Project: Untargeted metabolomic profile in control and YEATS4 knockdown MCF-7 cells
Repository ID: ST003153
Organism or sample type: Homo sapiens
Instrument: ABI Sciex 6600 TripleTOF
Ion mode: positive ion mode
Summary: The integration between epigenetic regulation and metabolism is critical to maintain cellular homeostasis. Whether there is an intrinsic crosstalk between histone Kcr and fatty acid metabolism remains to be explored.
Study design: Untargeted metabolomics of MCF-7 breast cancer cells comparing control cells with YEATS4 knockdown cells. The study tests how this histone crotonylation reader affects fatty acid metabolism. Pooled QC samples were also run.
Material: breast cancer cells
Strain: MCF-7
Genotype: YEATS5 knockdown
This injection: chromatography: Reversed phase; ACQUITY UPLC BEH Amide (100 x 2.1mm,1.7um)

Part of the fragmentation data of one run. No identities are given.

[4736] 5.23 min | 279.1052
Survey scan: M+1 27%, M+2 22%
very strong (> 60 %) | 149.027
medium (5–25 %) | 57.071 201.054 279.104

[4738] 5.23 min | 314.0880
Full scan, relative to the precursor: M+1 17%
very strong (> 60 %) | 86.101 156.118
strong (25–60 %) | 84.049 99.081 106.943 131.073 140.143 149.089 186.079 207.776 208.115 208.833 212.857 213.128 213.911 214.946 215.111 220.073 223.771 223.872 226.127 226.760 227.126 230.218 232.943 235.056 236.121 242.001 243.128 244.960 250.109 253.172 255.137 257.220 257.942 265.840

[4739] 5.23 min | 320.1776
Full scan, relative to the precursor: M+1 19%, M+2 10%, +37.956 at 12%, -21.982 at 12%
very strong (> 60 %) | 84.083 104.053
strong (25–60 %) | 61.014 98.065 129.111 130.090 146.065 279.003
medium (5–25 %) | 56.052 84.885 95.855 117.054 147.129 153.936 174.071 176.875 178.864 183.142 197.884 198.846 203.113 203.757 204.924 205.925 206.969 208.908 213.989 215.261 216.244 221.822 222.905 225.148 226.963 228.076 277.847 282.781

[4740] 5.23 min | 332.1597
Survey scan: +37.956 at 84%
very strong (> 60 %) | 60.049 70.065 116.073 123.058 254.128
strong (25–60 %) | 136.069 171.082 296.127
medium (5–25 %) | 56.022 62.056 80.018 83.076 104.050 105.026 151.084 165.943 176.884 177.949 178.920 181.062 203.115 205.226 205.917 208.123 209.095 211.872 213.255 214.246 217.013 226.125 227.092 228.817 234.963 242.130 262.068 316.112

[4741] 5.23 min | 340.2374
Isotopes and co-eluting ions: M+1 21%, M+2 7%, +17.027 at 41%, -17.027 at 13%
very strong (> 60 %) | 340.239
medium (5–25 %) | 58.065 176.873 241.167
weak (≤ 5 %) | 44.050 62.062 75.110 79.971 81.087 84.083 90.059 116.074 128.116 144.110 159.857 167.140 175.167 177.886 178.867 195.100 196.948 218.774 229.734 230.128 232.081 232.285 233.031 234.083 241.283 258.016 261.150 262.146 279.106 279.973 295.177 327.083

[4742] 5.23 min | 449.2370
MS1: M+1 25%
very strong (> 60 %) | 449.232
strong (25–60 %) | 259.146
medium (5–25 %) | 70.068 74.063 100.054 112.089 113.076 116.076 133.105 144.095 146.065 158.100 161.102 174.071 175.132 176.879 215.127 216.136 241.141 252.922 267.180 275.090 276.175 289.131 314.124 322.231 340.244 381.254 389.178 390.197 405.201 407.227 414.210 414.665 429.467 431.211

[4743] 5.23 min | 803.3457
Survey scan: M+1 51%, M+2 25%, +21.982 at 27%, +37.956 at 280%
very strong (> 60 %) | 449.241 678.769
strong (25–60 %) | 176.873 188.972 250.316 253.060 269.775 276.948 305.737 321.024 424.432 431.220 518.522 519.207 530.686 551.886 553.538 555.527 563.655 582.668 598.693 612.621 620.280 648.114 665.035 668.599 698.837 699.963 704.738 717.615 761.827 766.279 781.648 782.131 786.650 800.848

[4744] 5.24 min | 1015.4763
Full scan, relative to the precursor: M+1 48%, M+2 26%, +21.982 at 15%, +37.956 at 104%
very strong (> 60 %) | 1015.475
medium (5–25 %) | 304.799 656.621 717.280 803.359
weak (≤ 5 %) | 199.828 314.326 316.857 358.871 386.687 403.356 406.832 408.478 417.380 422.474 423.324 439.993 450.538 458.790 474.357 500.294 529.353 539.372 558.459 569.278 572.767 599.385 620.315 655.045 677.616 692.735 694.041 712.474 713.596 714.190 721.377

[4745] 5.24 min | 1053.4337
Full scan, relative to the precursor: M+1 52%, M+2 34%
very strong (> 60 %) | 1053.433
medium (5–25 %) | 1015.452
weak (≤ 5 %) | 97.994 138.843 176.877 199.772 246.870 248.720 282.101 361.664 449.810 467.370 505.503 610.157 702.207 707.856 716.520 729.417 729.645 731.365 734.352 746.751 765.831 786.874 821.473 871.864 895.013 921.317 922.649 928.326 979.400 1009.344 1009.456 1009.621 1023.372 1050.192

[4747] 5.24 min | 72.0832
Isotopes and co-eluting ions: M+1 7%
very strong (> 60 %) | 42.034 57.057
strong (25–60 %) | 56.050
medium (5–25 %) | 40.024 41.029 43.044 43.539 48.028 49.051 50.079 53.040 53.997 54.125 55.058 55.243 55.373 55.796 56.181 56.314 56.816 57.360 57.584 57.794 58.647 58.780 59.307 64.011 65.894 66.009 67.101 68.080 68.311 68.934 69.088 72.084

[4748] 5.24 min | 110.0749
very strong (> 60 %) | 41.041 42.019 42.924 45.013 47.017 48.945 51.937 56.050 57.057 62.072 66.038 66.884 69.047 72.022 74.023 76.109 79.046 83.060 85.073 85.863 86.084 88.936 90.981 93.069 95.053 96.922 97.118 98.915 99.977 100.857 103.949 104.849 108.100

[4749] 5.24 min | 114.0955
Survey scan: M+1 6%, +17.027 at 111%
very strong (> 60 %) | 43.018 72.083
strong (25–60 %) | 41.041 44.050 55.056 60.047 68.051
medium (5–25 %) | 41.999 44.982 46.070 47.044 51.961 52.962 54.010 57.048 58.065 62.047 64.037 65.985 67.932 69.070 70.068 70.979 75.063 76.984 79.008 80.054 85.087 86.064 87.066 89.958 94.080 96.048 97.048 99.883 114.096

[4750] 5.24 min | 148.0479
very strong (> 60 %) | 74.007
medium (5–25 %) | 46.996 58.065 67.053 84.083 88.024 102.006 120.015

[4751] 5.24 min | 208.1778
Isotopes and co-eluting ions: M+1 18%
very strong (> 60 %) | 208.178
strong (25–60 %) | 193.154
medium (5–25 %) | 44.977 46.997 53.002 56.048 57.055 58.038 59.051 61.050 70.067 71.045 74.008 75.042 84.084 84.996 100.054 104.053 113.004 121.030 123.067 137.138 162.117 178.129 185.143 192.149
weak (≤ 5 %) | 140.158 141.049 141.960 142.923 148.047 149.115 151.965 152.860 153.138 155.951

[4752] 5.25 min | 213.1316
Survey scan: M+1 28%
very strong (> 60 %) | 70.067 84.080
strong (25–60 %) | 40.965 208.180
medium (5–25 %) | 43.018 55.067 63.081 71.035 81.048 82.067 89.060 94.063 96.082 99.057 109.078 123.069 125.060 132.082 137.110 151.958 156.072 166.075 166.891 167.068 169.972 175.117 177.902 178.126 181.141 183.108 184.092 184.915 186.156 188.119 191.083 197.096

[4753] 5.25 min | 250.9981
very strong (> 60 %) | 223.985
strong (25–60 %) | 196.973
medium (5–25 %) | 59.049 70.064 136.065 176.877 216.124
weak (≤ 5 %) | 43.018 45.034 72.084 84.082 94.132 98.026 107.090 133.080 140.181 149.027 158.066 167.115 178.064 188.126 197.094 224.979 236.236

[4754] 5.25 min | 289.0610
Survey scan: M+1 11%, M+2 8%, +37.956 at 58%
very strong (> 60 %) | 140.025 186.021 243.054
strong (25–60 %) | 86.095 112.028 128.113 158.025 168.017 175.120 215.059 223.985
medium (5–25 %) | 58.900 67.025 72.084 87.097 89.906 116.015 118.090 130.910 151.140 169.053 180.035 187.087 188.005 189.861 190.144 191.906 195.002 196.134 196.800 197.041 199.816 214.032 226.749 231.891 254.182

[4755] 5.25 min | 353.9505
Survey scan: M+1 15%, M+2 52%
very strong (> 60 %) | 285.909
strong (25–60 %) | 312.922 340.926 341.926
medium (5–25 %) | 40.910 42.030 53.941 54.915 58.067 62.932 86.065 104.073 133.054 182.088 186.020 195.104 227.168 231.151 233.990 241.947 243.793 272.304 277.891 279.844 284.030 286.168 286.703 286.949 287.856 288.250 288.787 288.940 313.907 328.931 330.929 331.930

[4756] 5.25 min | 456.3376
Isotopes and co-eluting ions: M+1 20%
very strong (> 60 %) | 244.173
medium (5–25 %) | 70.068 176.880 184.073 185.168 226.163
weak (≤ 5 %) | 42.069 84.084 86.105 129.103 147.117 160.909 213.167 228.862 260.866 276.827 285.897 340.939 350.810 357.249 367.449 403.291 446.258

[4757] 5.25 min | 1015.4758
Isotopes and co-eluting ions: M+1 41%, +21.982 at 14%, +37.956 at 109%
very strong (> 60 %) | 1015.479
medium (5–25 %) | 244.175 517.422
weak (≤ 5 %) | 55.960 90.086 103.954 163.922 170.155 216.252 226.106 236.173 273.700 316.852 332.001 368.879 385.191 398.920 419.985 424.710 427.022 453.068 453.882 456.319 470.386 483.955 484.657 494.658 544.243 578.966 581.345 581.606 617.092 658.578 670.086 765.586 871.171

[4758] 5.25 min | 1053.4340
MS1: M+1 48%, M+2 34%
very strong (> 60 %) | 1053.419
medium (5–25 %) | 932.279 1015.479
weak (≤ 5 %) | 71.936 160.046 195.908 262.153 302.028 378.299 390.308 401.436 410.506 542.428 641.124 732.377 732.738 735.133 736.185 739.124 740.194 742.126 742.490 744.134 746.970 754.490 758.719 759.458 765.232 774.329 794.509 871.105 884.178 931.566 979.699 991.829 1009.335

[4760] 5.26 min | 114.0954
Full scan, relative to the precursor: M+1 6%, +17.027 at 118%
very strong (> 60 %) | 41.041 43.019 60.047
strong (25–60 %) | 55.058 68.057 72.085
medium (5–25 %) | 40.042 44.055 47.039 48.970 51.041 53.045 54.000 54.894 57.955 59.898 61.921 62.986 63.976 66.022 66.964 70.043 77.037 78.027 79.031 79.904 82.068 82.953 84.051 86.992 90.126 90.889 91.013 93.058 96.023 105.029

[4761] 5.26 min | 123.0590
very strong (> 60 %) | 42.034 80.050
strong (25–60 %) | 78.036
medium (5–25 %) | 41.027 53.038 82.053 105.048 123.059

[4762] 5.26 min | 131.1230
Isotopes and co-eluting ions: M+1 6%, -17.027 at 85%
very strong (> 60 %) | 72.083
medium (5–25 %) | 43.019 55.055 60.046

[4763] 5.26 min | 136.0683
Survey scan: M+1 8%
very strong (> 60 %) | 119.036
strong (25–60 %) | 72.081
medium (5–25 %) | 65.042 67.033 91.056 92.026 94.041 109.055
weak (≤ 5 %) | 55.031 60.047 82.041 114.095

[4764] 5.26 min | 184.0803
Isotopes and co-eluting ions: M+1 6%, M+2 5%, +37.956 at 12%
very strong (> 60 %) | 86.097 98.986 121.042 125.000 149.036
medium (5–25 %) | 45.035 58.067 60.085 71.075 80.978 83.001 91.054 93.046 101.010 111.008 119.039 136.080

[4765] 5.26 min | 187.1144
very strong (> 60 %) | 70.067

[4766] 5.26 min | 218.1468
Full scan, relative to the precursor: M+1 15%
very strong (> 60 %) | 85.031
medium (5–25 %) | 70.067 71.072 84.043 88.047 101.072 113.060 117.004 130.053 145.085 156.069 159.068

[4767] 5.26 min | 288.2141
very strong (> 60 %) | 70.068 86.103 175.126
strong (25–60 %) | 60.060 112.089
medium (5–25 %) | 52.032 61.035 88.057 116.080 121.078 123.073 130.106 157.119 158.103 163.841 185.116 193.922 195.033 196.026 201.050 202.193 204.214 204.757 206.183 207.196 207.827 208.843 209.104 212.179 212.761 213.941 215.113 224.105 250.271 253.181 271.174

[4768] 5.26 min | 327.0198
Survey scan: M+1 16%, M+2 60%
very strong (> 60 %) | 98.987
medium (5–25 %) | 60.913 71.070 86.097 102.004 116.076 156.967 162.077 175.000 175.132 183.076 184.996 195.183 200.982 207.997 208.982 209.885 210.056 211.247 212.228 213.019 214.143 215.034 215.824 216.089 218.058 218.758 220.101 223.851 223.985 229.117 251.984 253.105 292.162 298.946 306.765

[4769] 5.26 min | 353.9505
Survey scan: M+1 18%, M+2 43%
very strong (> 60 %) | 285.909
strong (25–60 %) | 313.915 340.934
medium (5–25 %) | 58.066 62.931 86.060 90.062 98.991 104.073 114.922 134.043 136.862 163.131 223.981 299.992 300.703 302.062 312.917 327.095 327.701 330.942 331.925 341.920
weak (≤ 5 %) | 225.969 227.270 227.779 227.993 233.011 239.044 241.173 242.067 243.789 246.305 247.244 273.942 274.277

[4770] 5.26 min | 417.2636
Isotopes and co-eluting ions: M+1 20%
very strong (> 60 %) | 417.265
strong (25–60 %) | 86.097 175.124
medium (5–25 %) | 158.096 197.133 225.127 271.183 399.254
weak (≤ 5 %) | 70.065 112.089 115.089 156.121 173.138 243.144 288.212 375.249

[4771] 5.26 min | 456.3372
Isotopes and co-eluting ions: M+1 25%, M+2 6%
very strong (> 60 %) | 244.177 417.262
medium (5–25 %) | 70.069 86.099 101.111 104.112 129.107 158.094 175.124 184.083 185.173 225.143 226.170 260.855 271.183 288.221 300.111 357.273 387.254 393.418 399.254

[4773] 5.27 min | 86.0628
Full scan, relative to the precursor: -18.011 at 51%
very strong (> 60 %) | 41.011 42.035 42.947 44.015 50.032 51.056 52.927 54.057 55.021 56.058 57.063 58.904 60.050 61.962 64.029 69.013 73.050 74.057 76.081 77.876 78.957 80.943 82.049 83.077 84.031 86.062

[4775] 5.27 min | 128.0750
very strong (> 60 %) | 55.057 82.068
medium (5–25 %) | 40.045 40.917 42.034 43.006 44.051 45.032 47.022 53.040 54.036 56.049 58.066 60.080 62.917 65.037 68.023 69.047 73.878 73.978 77.056 80.055 81.049 83.067 84.947 85.090 85.932 86.914 87.959 90.950 94.859 95.059 96.045 102.965 104.112 128.075

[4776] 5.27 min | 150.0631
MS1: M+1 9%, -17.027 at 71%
very strong (> 60 %) | 56.050 61.012
medium (5–25 %) | 87.026
weak (≤ 5 %) | 74.024 102.057

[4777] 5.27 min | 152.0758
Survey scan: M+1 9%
very strong (> 60 %) | 56.052 63.007 107.074 134.063 152.078
strong (25–60 %) | 42.035 61.011 77.041 79.056 106.074
medium (5–25 %) | 41.013 41.930 43.033 44.051 44.984 47.982 50.950 68.946 70.029 72.107 73.896 74.016 75.024 76.000 88.026 92.053 94.071 96.998 102.065 104.056 105.003 108.087 110.041 116.050 124.079 135.033

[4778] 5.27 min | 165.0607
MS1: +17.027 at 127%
very strong (> 60 %) | 83.000
strong (25–60 %) | 111.007
medium (5–25 %) | 53.039 77.040 91.060 92.051 95.052 101.008 119.065

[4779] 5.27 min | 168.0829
very strong (> 60 %) | 95.064
strong (25–60 %) | 68.050
medium (5–25 %) | 82.053 83.062 97.080 107.062 109.065 124.092

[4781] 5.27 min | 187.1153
very strong (> 60 %) | 70.067
